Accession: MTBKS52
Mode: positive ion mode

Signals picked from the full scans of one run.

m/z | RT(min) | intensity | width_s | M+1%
698.650 | 16.17 | 2.6e1 | 4 | -
265.962 | 16.17 | 2.6e1 | 3 | -
504.444 | 16.17 | 1.8e1 | 8 | -
290.210 | 16.17 | 1.7e1 | 2 | -
715.207 | 16.17 | 1.1e1 | 5 | -
112.082 | 16.17 | 1.0e1 | 3 | -
567.562 | 16.18 | 4.8e1 | 10 | -
690.687 | 16.18 | 4.7e1 | 11 | -
680.692 | 16.18 | 3.5e1 | 7 | -
661.646 | 16.18 | 3.1e1 | 8 | -
532.477 | 16.18 | 3.0e1 | 8 | -
215.122 | 16.18 | 2.8e1 | 9 | -
243.883 | 16.18 | 2.4e1 | 5 | -
613.529 | 16.18 | 2.2e1 | 5 | -
545.481 | 16.18 | 1.9e1 | 3 | -
499.506 | 16.18 | 1.6e1 | 6 | -
756.718 | 16.18 | 1.4e1 | 5 | -
124.090 | 16.18 | 1.1e1 | 5 | -
621.602 | 16.19 | 4.7e1 | 6 | -
658.613 | 16.19 | 4.6e1 | 9 | -
643.576 | 16.19 | 3.1e1 | 7 | -
338.339 | 16.19 | 2.9e1 | 5 | -
583.586 | 16.19 | 2.9e1 | 5 | -
597.610 | 16.19 | 2.9e1 | 3 | -
521.480 | 16.19 | 2.4e1 | 20 | -
541.556 | 16.19 | 2.0e1 | 5 | -
514.529 | 16.19 | 2.0e1 | 5 | 40
513.521 | 16.19 | 1.4e1 | 5 | -
472.478 | 16.19 | 1.3e1 | 5 | -
529.354 | 16.19 | 1.3e1 | 4 | -
243.121 | 16.19 | 1.0e1 | 7 | -
139.985 | 16.19 | 4.4e1 | 4 | -
609.605 | 16.19 | 4.2e1 | 13 | -
441.302 | 16.19 | 3.8e1 | 6 | -
560.516 | 16.19 | 3.7e1 | 12 | -
675.658 | 16.19 | 2.8e1 | 7 | -
567.364 | 16.19 | 2.6e1 | 5 | -
643.599 | 16.19 | 2.5e1 | 5 | -
705.687 | 16.19 | 2.2e1 | 4 | -
640.556 | 16.19 | 1.9e1 | 6 | -
600.407 | 16.19 | 1.4e1 | 3 | -
470.477 | 16.19 | 1.3e1 | 4 | -
664.656 | 16.20 | 5.5e1 | 3 | -
676.669 | 16.20 | 4.5e1 | 4 | -
672.632 | 16.20 | 3.8e1 | 8 | -
614.551 | 16.20 | 3.6e1 | 9 | -
273.168 | 16.20 | 3.0e1 | 7 | -
158.961 | 16.20 | 2.7e1 | 9 | -
430.915 | 16.20 | 1.4e1 | 4 | -
362.924 | 16.20 | 1.2e1 | 3 | -
510.488 | 16.21 | 4.1e1 | 4 | -
563.534 | 16.21 | 3.5e1 | 4 | -
645.613 | 16.21 | 3.1e1 | 7 | -
572.519 | 16.21 | 2.8e1 | 6 | -
141.980 | 16.21 | 2.6e1 | 3 | -
182.190 | 16.21 | 2.2e1 | 6 | -
520.486 | 16.21 | 1.9e1 | 6 | -
304.973 | 16.21 | 1.5e1 | 6 | -
581.572 | 16.22 | 4.6e1 | 11 | -
522.506 | 16.22 | 4.3e1 | 4 | -
728.697 | 16.22 | 2.5e1 | 5 | -
518.459 | 16.22 | 2.0e1 | 4 | -
511.500 | 16.22 | 1.9e1 | 5 | -
742.721 | 16.22 | 1.9e1 | 3 | -
102.091 | 16.22 | 1.2e1 | 5 | -
631.586 | 16.23 | 3.8e1 | 5 | -
561.506 | 16.23 | 3.5e1 | 7 | -
629.569 | 16.23 | 3.3e1 | 5 | -
651.649 | 16.23 | 2.9e1 | 7 | -
182.963 | 16.23 | 2.3e1 | 12 | -
359.229 | 16.23 | 1.4e1 | 8 | -
507.471 | 16.23 | 1.3e1 | 6 | -
546.496 | 16.24 | 3.3e1 | 5 | -
665.666 | 16.24 | 3.3e1 | 6 | -
586.528 | 16.24 | 2.7e1 | 5 | -
673.642 | 16.24 | 2.2e1 | 4 | -
644.607 | 16.24 | 4.4e1 | 3 | -
526.531 | 16.24 | 4.1e1 | 10 | -
703.691 | 16.24 | 1.9e1 | 4 | -
124.084 | 16.24 | 1.3e1 | 6 | -
536.510 | 16.25 | 5.1e1 | 20 | -
560.509 | 16.25 | 4.3e1 | 29 | -
642.597 | 16.25 | 3.5e1 | 4 | -
684.639 | 16.25 | 3.1e1 | 9 | -
584.598 | 16.25 | 2.8e1 | 9 | -
136.021 | 16.25 | 1.6e1 | 14 | -
142.991 | 16.25 | 1.3e1 | 5 | -
540.542 | 16.26 | 5.3e1 | 12 | 36
628.571 | 16.26 | 3.9e1 | 15 | -
157.087 | 16.26 | 1.6e1 | 3 | -
559.380 | 16.26 | 1.6e1 | 6 | -
355.282 | 16.26 | 1.3e1 | 9 | -
593.574 | 16.27 | 5.1e1 | 8 | -
574.521 | 16.27 | 4.6e1 | 6 | -
139.989 | 16.27 | 4.5e1 | 12 | -
413.273 | 16.27 | 3.9e1 | 7 | -
649.631 | 16.27 | 3.8e1 | 11 | -
614.561 | 16.27 | 3.8e1 | 8 | -
664.664 | 16.28 | 5.1e1 | 5 | -
623.617 | 16.28 | 4.3e1 | 12 | -
658.632 | 16.28 | 4.2e1 | 8 | -
607.597 | 16.28 | 4.1e1 | 4 | -
565.539 | 16.28 | 3.8e1 | 3 | -
556.573 | 16.28 | 3.5e1 | 5 | -
586.521 | 16.28 | 2.8e1 | 6 | -
182.188 | 16.28 | 2.0e1 | 8 | -
533.476 | 16.28 | 1.9e1 | 3 | -
538.523 | 16.29 | 5.1e1 | 5 | -
522.493 | 16.29 | 3.8e1 | 6 | -
647.621 | 16.29 | 3.2e1 | 9 | -
645.603 | 16.29 | 3.0e1 | 6 | -
498.505 | 16.29 | 2.4e1 | 6 | -
103.956 | 16.29 | 2.4e1 | 11 | -
673.628 | 16.29 | 2.2e1 | 5 | -
482.453 | 16.29 | 2.0e1 | 6 | -
145.952 | 16.29 | 1.7e1 | 8 | -
284.910 | 16.29 | 1.0e1 | 7 | -
605.573 | 16.30 | 5.0e1 | 23 | -
577.542 | 16.30 | 4.5e1 | 28 | -
658.623 | 16.30 | 4.2e1 | 6 | 67
526.535 | 16.30 | 3.6e1 | 6 | -
603.553 | 16.30 | 3.4e1 | 3 | -
510.502 | 16.30 | 3.3e1 | 5 | -
627.559 | 16.30 | 2.4e1 | 4 | -
669.593 | 16.30 | 2.0e1 | 7 | -
186.983 | 16.30 | 1.3e1 | 4 | -
621.607 | 16.30 | 4.3e1 | 9 | -
633.620 | 16.30 | 3.9e1 | 5 | -
679.687 | 16.30 | 3.5e1 | 9 | -
657.602 | 16.30 | 2.9e1 | 14 | -
486.501 | 16.30 | 1.4e1 | 9 | -
674.649 | 16.31 | 4.6e1 | 15 | 64
512.518 | 16.31 | 3.2e1 | 9 | -
699.645 | 16.31 | 2.0e1 | 3 | -
821.556 | 16.31 | 1.4e1 | 5 | -
570.589 | 16.32 | 2.7e1 | 6 | -
682.648 | 16.32 | 2.7e1 | 6 | -
140.995 | 16.32 | 2.2e1 | 5 | -
513.507 | 16.32 | 2.1e1 | 7 | -
301.144 | 16.32 | 2.0e1 | 5 | -
480.434 | 16.32 | 1.4e1 | 6 | -
557.477 | 16.32 | 1.2e1 | 4 | -
588.551 | 16.33 | 4.3e1 | 4 | -
591.566 | 16.33 | 4.0e1 | 7 | -
688.658 | 16.33 | 4.0e1 | 7 | 48
631.592 | 16.33 | 3.8e1 | 4 | -
670.621 | 16.33 | 3.7e1 | 10 | -
551.531 | 16.33 | 3.5e1 | 14 | -
158.966 | 16.33 | 3.1e1 | 9 | -
601.543 | 16.33 | 2.7e1 | 18 | -
572.516 | 16.33 | 2.4e1 | 4 | -
141.982 | 16.33 | 2.1e1 | 7 | -
595.589 | 16.34 | 5.2e1 | 8 | -
672.643 | 16.34 | 4.2e1 | 4 | -
146.979 | 16.34 | 3.0e1 | 8 | -
668.604 | 16.34 | 2.3e1 | 6 | -
644.608 | 16.35 | 4.7e1 | 9 | -
637.632 | 16.35 | 4.1e1 | 27 | -
690.670 | 16.35 | 3.2e1 | 2 | -
471.336 | 16.35 | 2.9e1 | 9 | -
629.563 | 16.35 | 2.4e1 | 3 | -
443.324 | 16.35 | 1.6e1 | 5 | -
510.392 | 16.35 | 1.2e1 | 5 | -
760.750 | 16.35 | 1.1e1 | 4 | -
450.376 | 16.35 | 1.0e1 | 4 | -
635.616 | 16.35 | 4.3e1 | 6 | -
656.604 | 16.35 | 3.8e1 | 8 | -
666.679 | 16.35 | 3.6e1 | 4 | -
539.535 | 16.35 | 2.9e1 | 9 | -
558.490 | 16.35 | 2.7e1 | 5 | -
712.659 | 16.35 | 2.0e1 | 3 | -
533.473 | 16.35 | 1.0e1 | 4 | -
678.671 | 16.36 | 5.2e1 | 6 | -
548.518 | 16.36 | 4.5e1 | 7 | -
619.593 | 16.36 | 4.0e1 | 13 | -
583.589 | 16.36 | 3.4e1 | 6 | -
686.650 | 16.36 | 3.0e1 | 12 | -
338.340 | 16.36 | 2.6e1 | 8 | -
229.138 | 16.36 | 2.6e1 | 3 | -
559.479 | 16.36 | 2.4e1 | 7 | -
528.546 | 16.36 | 1.9e1 | 8 | -
721.567 | 16.36 | 1.9e1 | 7 | -
726.686 | 16.36 | 1.8e1 | 3 | -
185.111 | 16.36 | 1.6e1 | 5 | -
509.476 | 16.36 | 1.6e1 | 8 | -
599.520 | 16.36 | 1.6e1 | 4 | -
881.634 | 16.36 | 1.1e1 | 5 | -
646.616 | 16.37 | 5.6e1 | 12 | -
215.122 | 16.37 | 3.0e1 | 8 | -
659.615 | 16.37 | 2.3e1 | 5 | -
170.093 | 16.37 | 1.8e1 | 7 | -
668.701 | 16.37 | 1.3e1 | 4 | -
603.559 | 16.38 | 3.8e1 | 7 | -
565.549 | 16.38 | 3.8e1 | 6 | -
526.524 | 16.38 | 3.5e1 | 14 | -
639.646 | 16.38 | 3.1e1 | 8 | -
589.542 | 16.39 | 3.6e1 | 11 | -
665.672 | 16.39 | 3.1e1 | 5 | -
542.542 | 16.39 | 2.8e1 | 5 | -
521.463 | 16.39 | 2.4e1 | 11 | -
478.425 | 16.39 | 1.9e1 | 4 | -
304.969 | 16.39 | 1.7e1 | 9 | -
362.922 | 16.39 | 1.0e1 | 6 | -
574.523 | 16.40 | 4.7e1 | 5 | 58
623.617 | 16.40 | 3.4e1 | 3 | -
520.480 | 16.40 | 3.0e1 | 12 | -
523.491 | 16.40 | 2.4e1 | 6 | -
182.192 | 16.40 | 2.2e1 | 5 | -
571.586 | 16.40 | 1.3e1 | 6 | -
599.602 | 16.40 | 1.1e1 | 3 | -
441.302 | 16.41 | 4.3e1 | 12 | -
534.496 | 16.41 | 3.7e1 | 16 | -
638.202 | 16.41 | 3.3e1 | 4 | -
661.643 | 16.41 | 2.7e1 | 3 | -
243.881 | 16.41 | 1.6e1 | 7 | -
614.550 | 16.41 | 4.3e1 | 5 | 60
690.677 | 16.41 | 3.9e1 | 4 | -
641.563 | 16.41 | 2.7e1 | 3 | -
532.481 | 16.41 | 2.3e1 | 4 | -
675.654 | 16.41 | 2.0e1 | 4 | -
712.655 | 16.41 | 1.9e1 | 5 | -
721.727 | 16.41 | 1.6e1 | 4 | -
186.150 | 16.41 | 1.6e1 | 5 | -
140.990 | 16.41 | 1.6e1 | 4 | -
692.688 | 16.42 | 4.1e1 | 6 | -
645.611 | 16.42 | 3.5e1 | 6 | -
615.139 | 16.42 | 3.5e1 | 9 | -
640.196 | 16.42 | 2.8e1 | 4 | -
587.522 | 16.42 | 2.5e1 | 7 | -
625.632 | 16.42 | 2.5e1 | 7 | -
482.473 | 16.42 | 1.9e1 | 5 | -
710.673 | 16.42 | 1.8e1 | 5 | -
616.128 | 16.42 | 1.5e1 | 4 | -
540.540 | 16.43 | 4.7e1 | 15 | 54
638.215 | 16.43 | 4.2e1 | 3 | -
624.199 | 16.43 | 4.2e1 | 5 | -
139.986 | 16.43 | 3.3e1 | 8 | -
229.144 | 16.43 | 3.1e1 | 3 | -
625.200 | 16.43 | 2.9e1 | 8 | -
215.120 | 16.43 | 2.9e1 | 5 | -
611.633 | 16.43 | 2.7e1 | 5 | -
518.468 | 16.43 | 2.2e1 | 5 | -
681.693 | 16.43 | 1.8e1 | 3 | -
466.414 | 16.43 | 1.6e1 | 6 | -
365.881 | 16.43 | 1.4e1 | 5 | -
602.559 | 16.44 | 5.3e1 | 14 | -
593.575 | 16.44 | 5.1e1 | 7 | -
579.553 | 16.44 | 4.9e1 | 4 | -
661.632 | 16.44 | 3.6e1 | 4 | -
700.660 | 16.44 | 3.4e1 | 5 | -
673.631 | 16.44 | 2.7e1 | 3 | -
685.627 | 16.44 | 1.8e1 | 3 | -
527.539 | 16.44 | 1.7e1 | 5 | -
581.579 | 16.45 | 4.3e1 | 14 | -
535.490 | 16.45 | 3.0e1 | 14 | -
508.476 | 16.45 | 3.0e1 | 7 | -
665.655 | 16.45 | 2.9e1 | 4 | -
546.492 | 16.45 | 2.9e1 | 4 | -
556.586 | 16.45 | 2.7e1 | 9 | -
558.482 | 16.45 | 2.4e1 | 6 | -
927.245 | 16.45 | 1.2e1 | 6 | -
149.016 | 16.45 | 1.0e1 | 4 | -
562.526 | 16.46 | 5.3e1 | 27 | -
614.558 | 16.46 | 4.3e1 | 4 | -
603.548 | 16.46 | 3.5e1 | 7 | -
629.578 | 16.46 | 2.9e1 | 4 | -
600.547 | 16.46 | 2.9e1 | 3 | -
663.642 | 16.46 | 2.5e1 | 4 | -
471.327 | 16.46 | 2.1e1 | 11 | -
527.521 | 16.46 | 2.0e1 | 3 | -
482.460 | 16.46 | 1.7e1 | 6 | -
645.597 | 16.46 | 4.4e1 | 3 | -
688.659 | 16.46 | 3.9e1 | 7 | 55
686.643 | 16.46 | 3.7e1 | 6 | -
520.480 | 16.46 | 2.9e1 | 5 | -
525.517 | 16.46 | 2.3e1 | 6 | -
170.099 | 16.46 | 1.1e1 | 4 | -
550.527 | 16.47 | 5.6e1 | 15 | -
602.554 | 16.47 | 5.0e1 | 25 | -
658.618 | 16.47 | 4.6e1 | 15 | -
605.570 | 16.47 | 4.6e1 | 12 | -
613.528 | 16.47 | 2.1e1 | 7 | -
102.083 | 16.47 | 1.8e1 | 6 | -
598.438 | 16.47 | 1.5e1 | 3 | -
141.000 | 16.47 | 1.3e1 | 6 | -
543.454 | 16.47 | 1.3e1 | 3 | -
185.110 | 16.47 | 1.1e1 | 6 | -
624.630 | 16.48 | 5.7e1 | 6 | -
631.591 | 16.48 | 3.3e1 | 9 | -
670.602 | 16.48 | 3.0e1 | 5 | -
569.574 | 16.48 | 2.9e1 | 11 | -
542.568 | 16.48 | 2.4e1 | 3 | -
427.284 | 16.48 | 2.2e1 | 4 | -
383.265 | 16.48 | 1.5e1 | 4 | -
569.440 | 16.48 | 1.4e1 | 3 | -
617.574 | 16.49 | 3.8e1 | 10 | -
534.485 | 16.49 | 3.7e1 | 5 | -
553.545 | 16.49 | 3.7e1 | 9 | -
730.687 | 16.49 | 2.4e1 | 7 | -
514.521 | 16.49 | 1.9e1 | 8 | -
186.141 | 16.49 | 1.4e1 | 2 | -
745.724 | 16.49 | 1.2e1 | 3 | -
691.504 | 16.49 | 1.0e1 | 3 | -
629.559 | 16.50 | 2.5e1 | 4 | -
705.503 | 16.50 | 2.4e1 | 4 | -
615.560 | 16.50 | 2.3e1 | 5 | -
719.705 | 16.50 | 2.0e1 | 5 | -
545.477 | 16.50 | 1.6e1 | 8 | -
265.961 | 16.51 | 5.3e1 | 19 | -
506.465 | 16.51 | 2.2e1 | 13 | -
754.694 | 16.51 | 1.0e1 | 5 | -
676.665 | 16.52 | 5.2e1 | 20 | -
555.558 | 16.52 | 2.4e1 | 4 | -
494.466 | 16.52 | 2.1e1 | 8 | -
573.500 | 16.52 | 1.9e1 | 4 | -
633.612 | 16.52 | 3.5e1 | 7 | -
512.508 | 16.52 | 3.2e1 | 15 | -
600.540 | 16.52 | 3.2e1 | 5 | -
617.564 | 16.52 | 3.0e1 | 8 | -
630.581 | 16.53 | 5.3e1 | 10 | -
158.964 | 16.53 | 4.1e1 | 15 | -
561.494 | 16.53 | 3.0e1 | 4 | -
673.620 | 16.53 | 2.2e1 | 4 | -
612.638 | 16.53 | 2.2e1 | 4 | -
571.485 | 16.53 | 2.2e1 | 9 | -
621.604 | 16.54 | 4.1e1 | 5 | -
146.978 | 16.54 | 3.3e1 | 9 | -
597.609 | 16.54 | 2.7e1 | 9 | -
539.534 | 16.54 | 2.6e1 | 17 | -
184.982 | 16.54 | 2.3e1 | 7 | -
744.736 | 16.54 | 2.1e1 | 7 | -
687.651 | 16.54 | 1.8e1 | 3 | -
521.470 | 16.54 | 1.5e1 | 5 | -
725.683 | 16.54 | 1.1e1 | 6 | -
616.573 | 16.55 | 5.0e1 | 19 | -
704.682 | 16.55 | 3.5e1 | 7 | -
641.559 | 16.55 | 2.5e1 | 5 | -
184.986 | 16.55 | 2.2e1 | 8 | -
541.546 | 16.55 | 2.0e1 | 6 | -
731.712 | 16.55 | 1.4e1 | 4 | -
197.976 | 16.55 | 1.3e1 | 9 | -
649.642 | 16.56 | 3.2e1 | 4 | -
583.597 | 16.56 | 3.1e1 | 14 | -
659.623 | 16.56 | 2.9e1 | 5 | -
532.481 | 16.56 | 2.5e1 | 6 | -
102.125 | 16.56 | 2.3e1 | 13 | -
533.473 | 16.56 | 1.8e1 | 4 | -
760.693 | 16.56 | 1.6e1 | 4 | -
505.442 | 16.56 | 1.1e1 | 5 | -
304.302 | 16.56 | 1.1e1 | 6 | -
215.123 | 16.57 | 3.4e1 | 16 | -
680.710 | 16.57 | 2.9e1 | 4 | -
705.666 | 16.57 | 1.8e1 | 4 | -
687.663 | 16.57 | 1.6e1 | 3 | -
397.296 | 16.57 | 1.4e1 | 4 | -
147.930 | 16.57 | 1.0e1 | 4 | -
786.767 | 16.57 | 1.0e1 | 5 | -
674.650 | 16.57 | 4.7e1 | 4 | -
273.164 | 16.57 | 3.9e1 | 6 | -
663.669 | 16.57 | 3.1e1 | 3 | -
597.592 | 16.57 | 2.9e1 | 4 | -
362.917 | 16.57 | 2.1e1 | 5 | -
694.620 | 16.57 | 1.9e1 | 5 | -
527.525 | 16.57 | 1.9e1 | 5 | -
509.482 | 16.57 | 1.6e1 | 3 | -
243.122 | 16.57 | 1.3e1 | 5 | -
702.676 | 16.58 | 3.7e1 | 16 | -
522.485 | 16.58 | 3.7e1 | 6 | -
670.611 | 16.58 | 3.3e1 | 7 | -
525.517 | 16.58 | 2.8e1 | 5 | -
496.485 | 16.58 | 2.3e1 | 3 | -
401.935 | 16.58 | 1.6e1 | 4 | -
419.296 | 16.58 | 1.3e1 | 4 | -
466.450 | 16.58 | 1.1e1 | 6 | -
265.964 | 16.59 | 5.4e1 | 5 | -
554.553 | 16.59 | 5.1e1 | 9 | -
574.520 | 16.59 | 4.6e1 | 10 | -
647.619 | 16.59 | 3.9e1 | 5 | -
530.445 | 16.59 | 2.0e1 | 4 | -
484.477 | 16.59 | 1.6e1 | 4 | -
143.960 | 16.59 | 1.5e1 | 6 | -
735.669 | 16.59 | 1.4e1 | 5 | -
548.508 | 16.60 | 4.6e1 | 6 | -
672.631 | 16.60 | 3.8e1 | 10 | -
441.301 | 16.60 | 3.2e1 | 10 | -
559.505 | 16.60 | 2.2e1 | 5 | -
746.766 | 16.60 | 1.3e1 | 5 | -
536.516 | 16.61 | 4.7e1 | 5 | -
674.640 | 16.61 | 4.5e1 | 4 | 50
563.523 | 16.61 | 3.6e1 | 35 | -
668.628 | 16.61 | 3.2e1 | 6 | -
621.440 | 16.61 | 3.0e1 | 4 | -
730.702 | 16.61 | 1.9e1 | 4 | -
217.105 | 16.61 | 1.6e1 | 3 | -
406.331 | 16.61 | 1.5e1 | 5 | -
497.479 | 16.61 | 1.3e1 | 4 | -
173.077 | 16.61 | 1.1e1 | 4 | -
510.495 | 16.62 | 3.8e1 | 10 | -
537.508 | 16.62 | 3.1e1 | 7 | -
535.501 | 16.62 | 2.4e1 | 6 | -
